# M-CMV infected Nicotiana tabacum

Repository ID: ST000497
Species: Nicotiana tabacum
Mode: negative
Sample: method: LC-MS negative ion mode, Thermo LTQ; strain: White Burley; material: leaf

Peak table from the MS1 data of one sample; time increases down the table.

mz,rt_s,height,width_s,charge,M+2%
400.9,244,1.3e3,8,-,-
709.0,244,7.5e2,3,-,-
967.3,244,6.8e2,7,-,-
487.2,244,6.4e2,4,-,-
261.2,244,6.2e2,6,-,-
324.4,244,6.2e2,7,-,-
765.6,244,6.1e2,4,-,-
699.5,244,5.9e2,4,-,-
298.2,244,5.7e2,8,-,-
501.1,244,5.3e2,7,-,-
470.4,245,2.2e3,5,-,-
178.3,245,1.9e3,4,-,-
280.5,245,9.3e2,8,-,-
399.3,245,8.1e2,4,-,-
769.5,245,6.9e2,10,-,-
340.1,245,6.6e2,4,-,-
272.2,245,6.2e2,6,-,-
503.6,245,5.9e2,8,-,-
715.0,245,2.0e3,3,1,-
913.5,245,1.7e3,4,-,-
759.4,245,9.7e2,3,-,-
206.2,245,5.7e2,7,-,-
584.9,245,5.6e2,7,-,-
370.3,245,5.4e2,4,-,-
378.8,246,7.1e2,3,-,-
834.6,246,5.2e2,4,-,-
587.2,246,9.0e2,3,-,-
266.6,246,7.0e2,3,-,-
425.2,246,6.8e2,3,-,-
294.2,246,6.3e2,4,-,-
597.5,246,5.3e2,18,-,-
876.6,247,1.2e3,2,-,-
389.0,247,7.3e2,7,-,-
378.2,247,6.4e2,6,-,-
712.6,247,6.3e2,5,-,-
565.2,247,6.1e2,5,-,-
381.4,247,5.3e2,2,-,-
521.0,247,1.4e3,3,1,-
691.3,247,7.0e2,2,1,-
458.3,247,5.1e2,4,-,-
493.4,247,4.9e2,3,1,-
325.2,248,2.1e3,11,-,-
447.3,248,1.8e3,3,1,-
218.2,248,7.9e2,3,-,-
400.4,248,7.0e2,3,-,-
705.3,248,5.5e2,3,-,-
672.0,248,5.3e2,2,-,-
472.4,248,4.0e3,2,1,-
849.5,248,3.3e3,2,1,-
86.3,248,1.6e3,5,-,-
865.4,248,1.6e3,2,-,-
311.2,248,1.2e3,2,-,-
887.4,248,9.6e2,3,-,-
453.2,248,9.5e2,2,-,-
413.1,248,8.0e2,3,-,-
872.4,248,7.1e2,2,-,-
317.2,249,4.4e3,2,-,-
843.4,249,2.6e3,3,1,-
205.1,249,1.6e3,4,-,-
203.2,249,1.4e3,3,-,-
733.2,249,1.3e3,2,-,-
263.2,249,1.3e3,3,-,-
315.0,249,1.2e3,11,-,-
344.3,249,1.1e3,3,-,-
341.2,249,9.0e2,6,-,-
535.4,249,7.9e2,2,-,-
533.5,249,7.2e2,3,-,-
309.2,249,6.4e2,23,-,-
333.0,249,6.1e2,5,-,-
390.1,249,3.5e3,3,-,-
316.1,249,1.7e3,3,-,-
345.3,249,9.5e2,6,-,-
252.2,249,9.5e2,7,-,-
338.0,249,7.5e2,3,-,-
459.5,249,7.0e2,3,-,-
717.4,249,6.1e2,14,-,-
297.3,249,2.4e3,2,-,-
389.4,249,1.0e3,4,-,-
409.3,249,7.2e2,2,-,-
238.3,249,6.7e2,7,-,-
902.5,249,6.6e2,3,-,-
677.4,250,5.0e3,2,1,-
411.1,250,4.8e3,3,1,-
153.2,250,3.1e3,3,-,-
154.3,250,3.1e3,2,-,-
236.9,250,9.0e2,11,-,-
570.3,250,5.9e2,3,-,-
296.6,250,8.0e2,5,-,-
455.3,250,7.3e2,3,-,-
515.5,250,7.2e2,5,-,-
469.2,250,6.5e2,3,-,-
489.3,251,3.1e3,2,1,14
281.3,251,2.7e3,2,-,-
250.6,251,1.9e3,2,-,-
178.3,251,1.7e3,5,-,-
529.1,251,1.3e3,4,1,-
943.3,251,9.8e2,4,-,-
731.3,251,7.4e2,2,-,-
386.1,251,5.9e2,4,-,-
893.4,251,5.1e2,5,-,-
532.6,251,5.0e2,3,-,-
323.3,251,2.4e3,2,1,-
275.2,251,2.0e3,2,1,-
541.4,251,1.3e3,2,-,-
405.3,251,1.0e3,3,-,-
763.3,251,7.3e2,2,-,-
356.8,251,7.0e2,2,-,-
497.2,251,6.1e2,4,-,-
716.2,251,5.2e2,2,-,-
914.6,251,5.2e2,3,-,-
590.7,251,5.0e2,2,-,-
313.2,252,6.8e2,5,-,-
851.4,252,6.2e2,2,-,-
203.1,252,3.0e3,2,-,-
825.4,252,1.2e3,4,-,-
640.8,252,5.3e2,10,-,-
427.3,253,9.3e2,3,-,-
408.4,253,5.8e2,4,-,-
206.3,253,8.9e2,5,-,-
314.5,253,8.2e2,8,-,-
535.3,253,6.1e2,10,-,-
84.1,253,5.4e2,4,-,-
629.4,253,5.0e2,4,-,-
333.2,254,3.5e3,2,-,-
409.2,254,1.7e3,2,-,-
334.3,254,1.4e3,2,-,-
467.3,254,1.1e3,3,-,-
833.4,254,7.1e2,9,1,-
337.2,254,5.8e2,11,-,-
272.7,254,1.6e3,8,-,-
356.7,254,1.3e3,5,-,-
819.4,254,9.9e2,2,-,-
370.5,254,7.8e2,6,-,-
426.1,254,6.7e2,3,-,-
417.4,254,6.0e2,3,-,-
387.0,254,5.7e2,5,-,-
434.3,254,5.4e2,7,-,-
429.2,254,5.1e2,6,-,-
403.2,255,3.0e3,3,1,-
326.5,255,1.7e3,3,-,-
236.1,255,1.1e3,3,-,-
433.2,255,1.1e3,6,-,-
317.4,255,8.1e2,10,-,-
388.7,255,6.7e2,1,-,-
301.1,255,5.3e2,7,-,-
802.0,255,5.0e2,8,-,-
173.1,255,4.5e3,2,-,-
280.5,255,9.9e2,9,-,-
341.2,255,9.2e2,3,-,-
378.6,255,7.3e2,4,-,-
263.1,255,6.0e2,3,-,-
258.6,255,5.4e2,3,-,-
455.2,255,5.0e2,6,-,-
325.3,256,2.3e3,3,-,-
820.7,256,1.0e3,4,-,-
315.1,256,9.0e2,4,-,-
699.4,256,6.8e2,3,-,-
286.7,256,6.7e2,3,-,-
352.3,256,5.7e2,3,-,-
324.6,256,5.2e2,4,-,-
821.4,256,3.5e3,2,1,23
689.4,256,2.0e3,2,1,-
364.7,256,7.1e2,6,-,-
351.4,256,6.4e2,4,-,-
192.2,256,5.7e2,9,-,-
507.5,256,5.5e2,3,-,-
419.2,256,5.4e2,5,-,-
618.5,257,2.9e3,2,1,-
418.5,257,6.9e2,6,-,-
417.0,257,6.5e2,8,-,-
577.7,257,5.1e2,5,-,-
732.2,257,1.0e3,3,-,-
335.3,257,7.7e2,3,-,-
519.5,257,5.8e2,8,-,-
578.9,257,5.5e2,2,-,-
613.1,257,5.4e2,3,-,-
309.0,257,5.2e2,3,-,-
451.3,258,3.6e3,2,1,-
321.3,258,8.9e2,2,-,-
501.0,258,8.7e2,2,-,-
770.5,258,6.9e2,4,-,-
334.7,259,7.8e2,4,-,-
632.6,259,6.1e2,4,-,-
359.2,259,5.5e2,9,-,-
716.2,259,1.5e3,3,-,-
517.4,259,7.9e2,7,-,-
344.9,259,5.7e2,4,-,-
559.5,259,5.4e2,5,-,-
487.3,259,5.1e2,3,-,-
643.4,260,2.9e3,3,1,23
660.5,260,7.5e2,2,-,-
286.4,260,6.9e2,5,-,-
247.1,260,6.8e2,6,-,-
364.3,260,5.5e2,5,-,-
383.1,260,2.1e3,3,1,-
577.3,260,9.8e2,3,-,-
357.5,260,6.5e2,4,-,-
663.5,260,5.2e2,9,-,-
470.4,260,5.1e2,4,-,-
848.5,260,5.0e2,3,1,-
273.0,261,1.1e3,4,-,-
370.7,261,7.5e2,4,-,-
382.4,261,6.0e2,5,-,-
258.9,261,5.7e2,4,-,-
687.4,261,3.4e3,2,-,-
267.1,261,8.7e2,5,-,-
445.3,261,7.8e2,5,-,-
471.2,261,7.2e2,5,-,-
374.1,261,5.9e2,7,-,-
371.2,262,3.4e3,4,1,-
835.4,262,3.2e3,2,1,-
715.1,262,3.2e3,2,-,-
400.8,262,1.2e3,4,-,-
348.6,262,7.0e2,10,-,-
349.3,262,1.7e3,2,-,-
819.4,262,1.1e3,2,-,-
671.1,262,5.0e2,5,-,-
435.2,263,1.3e3,5,-,-
761.5,263,7.5e2,3,-,-
317.8,263,7.1e2,5,-,-
741.2,263,6.2e2,3,-,-
581.3,263,5.6e2,5,-,-
711.3,263,5.6e2,5,-,-
540.7,263,5.5e2,4,-,-
365.1,263,4.7e3,3,1,-
658.2,263,2.5e3,3,-,-
681.4,263,2.4e3,2,1,-
399.3,263,1.2e3,3,-,-
449.2,263,9.4e2,7,-,-
725.5,263,9.3e2,11,-,-
579.4,263,9.1e2,5,-,-
447.2,263,7.1e2,4,-,-
685.0,263,6.8e2,4,-,-
563.5,263,6.6e2,3,-,-
473.2,263,6.6e2,3,-,-
747.4,263,6.2e2,3,-,-
444.4,263,6.2e2,2,-,-
609.3,263,6.1e2,5,-,-
662.3,263,5.8e2,3,-,-
697.3,263,5.7e2,5,-,-
429.0,263,5.4e2,3,-,-
657.3,263,5.0e2,3,-,-
509.1,263,5.0e2,5,-,-
666.4,263,4.9e2,2,-,-
367.2,264,2.1e3,2,1,-
392.2,264,1.4e3,3,-,-
731.1,264,7.2e2,4,-,-
310.9,264,6.9e2,3,-,-
641.5,264,6.0e2,4,-,-
316.8,264,5.6e2,9,-,-
624.7,264,5.5e2,8,-,-
556.3,264,5.5e2,4,-,-
409.3,264,1.5e3,3,-,-
672.6,264,1.2e3,3,-,-
669.2,264,7.8e2,4,-,-
400.4,264,6.5e2,6,-,-
629.2,264,5.4e2,8,-,-
431.3,264,5.0e2,7,-,-
401.3,265,4.9e3,3,1,-
401.9,265,3.2e3,3,-,-
847.3,265,3.2e3,2,1,14
671.5,265,1.7e3,3,-,-
869.4,265,1.3e3,2,1,-
251.1,265,1.1e3,2,-,-
863.3,265,1.1e3,3,-,-
841.6,265,1.0e3,4,-,-
885.3,265,9.9e2,2,1,-
891.3,265,7.7e2,3,1,29
454.6,265,7.2e2,4,-,-
865.5,265,7.0e2,4,-,-
425.3,265,6.7e2,2,-,-
871.3,265,1.4e3,2,-,-
237.1,265,1.0e3,5,-,-
841.1,265,7.4e2,3,-,-
537.2,265,5.8e2,10,-,-
833.4,265,5.3e2,3,-,-
715.2,266,4.4e3,3,1,14
327.3,266,3.9e3,3,-,-
301.2,266,1.4e3,2,-,-
465.4,266,9.7e2,1,-,-
607.7,266,6.9e2,3,-,-
737.3,266,6.2e2,6,-,-
790.6,266,5.3e2,11,-,-
362.2,266,1.9e3,2,1,-
569.1,266,1.7e3,3,-,-
645.3,266,1.7e3,2,1,23
351.4,267,1.3e3,2,-,-
437.1,267,1.1e3,3,-,-
524.9,267,7.6e2,6,-,-
459.2,267,6.7e2,1,-,-
417.4,267,5.7e2,5,-,-
499.4,267,5.6e2,4,-,-
453.1,267,5.4e2,3,-,-
238.2,267,5.4e2,10,-,-
531.4,267,2.0e3,2,1,27
317.4,267,1.2e3,5,-,-
375.3,267,9.4e2,2,-,-
477.3,267,7.6e2,6,-,-
305.3,267,6.4e2,5,-,-
571.3,267,5.2e2,10,-,-
395.2,268,2.9e3,2,1,-
333.6,268,5.2e2,3,-,-
321.1,268,8.6e2,5,-,-
440.5,268,8.3e2,5,-,-
493.4,268,8.0e2,3,-,-
725.2,268,7.3e2,5,1,-
623.6,268,6.9e2,3,-,-
595.3,268,6.0e2,5,-,-
286.4,268,5.9e2,8,-,-
345.0,268,5.1e2,7,-,-
307.3,269,2.0e3,2,-,-
573.4,269,9.7e2,2,-,-
390.2,269,6.3e2,9,-,-
572.4,269,6.0e2,2,-,-
315.9,269,5.4e2,7,-,-
643.5,269,5.1e2,10,-,-
313.2,269,9.7e2,10,-,-
500.6,269,7.5e2,10,-,-
887.4,269,7.5e2,3,-,-
397.3,269,6.4e2,7,-,-
144.2,270,2.0e3,22,-,-
801.4,270,7.5e2,2,-,-
484.5,270,7.3e2,6,1,-
802.6,270,7.2e2,5,-,-
498.4,270,5.7e2,2,-,-
432.4,270,5.5e2,11,-,-
435.3,270,1.4e3,2,-,-
371.1,270,8.0e2,4,-,-
364.9,270,6.0e2,3,-,-
272.4,271,1.1e3,2,-,-
547.0,271,9.7e2,2,-,-
421.3,271,6.4e2,4,-,-
416.7,271,6.1e2,12,-,-
400.3,271,5.6e2,8,-,-
292.3,271,5.3e2,6,-,-
516.9,271,5.2e2,6,-,-
409.3,271,1.3e3,2,-,-
334.8,271,1.3e3,18,-,-
250.9,272,2.3e3,19,1,-
319.5,272,1.2e3,3,-,-
278.4,272,8.3e2,7,-,-
108.1,272,7.2e2,25,-,-
621.4,272,6.6e2,4,1,-
738.6,272,6.6e2,3,-,-
410.5,272,6.2e2,6,-,-
479.2,272,6.1e2,10,-,-
545.1,272,5.3e2,6,-,-
373.0,272,1.2e3,13,1,-
310.4,272,8.9e2,5,-,-
258.4,272,5.7e2,14,-,-
321.3,272,5.7e2,3,-,-
582.3,272,5.6e2,3,-,-
592.9,272,5.1e2,5,-,-
771.4,273,4.8e3,2,1,14
325.3,273,4.0e3,2,1,-
459.5,273,6.5e2,4,-,-
732.0,273,5.5e2,3,-,-
522.9,273,3.7e3,2,-,-
349.3,273,2.5e3,2,1,-
357.1,273,1.4e3,3,-,-
525.1,273,8.8e2,7,-,-
348.4,273,8.1e2,9,-,-
648.6,273,5.7e2,9,-,-
576.5,273,5.3e2,5,-,-
272.8,274,1.4e3,21,-,-
519.5,274,1.1e3,12,1,-
372.2,274,1.1e3,6,-,-
378.8,274,7.3e2,10,-,-
561.4,274,5.1e2,12,-,-
715.1,274,1.6e3,2,1,-
265.0,274,1.2e3,12,-,-
522.5,274,7.6e2,4,-,-
386.9,274,6.6e2,14,-,-
448.6,274,6.1e2,4,-,-
259.1,274,5.6e2,33,-,-
587.4,274,5.4e2,3,-,-
266.3,274,5.2e2,9,-,-
559.5,274,5.2e2,5,-,-
385.2,275,1.8e3,2,-,-
499.4,275,1.2e3,3,-,-
386.4,275,1.0e3,3,-,-
559.2,275,7.3e2,11,-,-
364.0,275,6.5e2,7,-,-
300.4,275,5.8e2,15,-,-
384.2,275,5.5e2,2,-,-
659.2,275,5.3e2,10,-,-
618.5,275,5.0e2,4,-,-
341.3,275,2.6e3,3,1,-
777.4,275,1.2e3,2,1,-
619.4,275,7.5e2,3,-,-
521.6,275,7.1e2,5,-,-
517.4,275,6.1e2,2,-,-
358.3,275,5.6e2,6,-,-
653.1,275,5.4e2,3,-,-
307.3,276,1.5e3,2,-,-
287.2,276,6.9e2,3,-,-
596.5,276,6.4e2,4,-,-
787.4,276,5.9e2,4,-,-
366.6,276,5.5e2,6,-,-
452.4,276,5.4e2,16,-,-
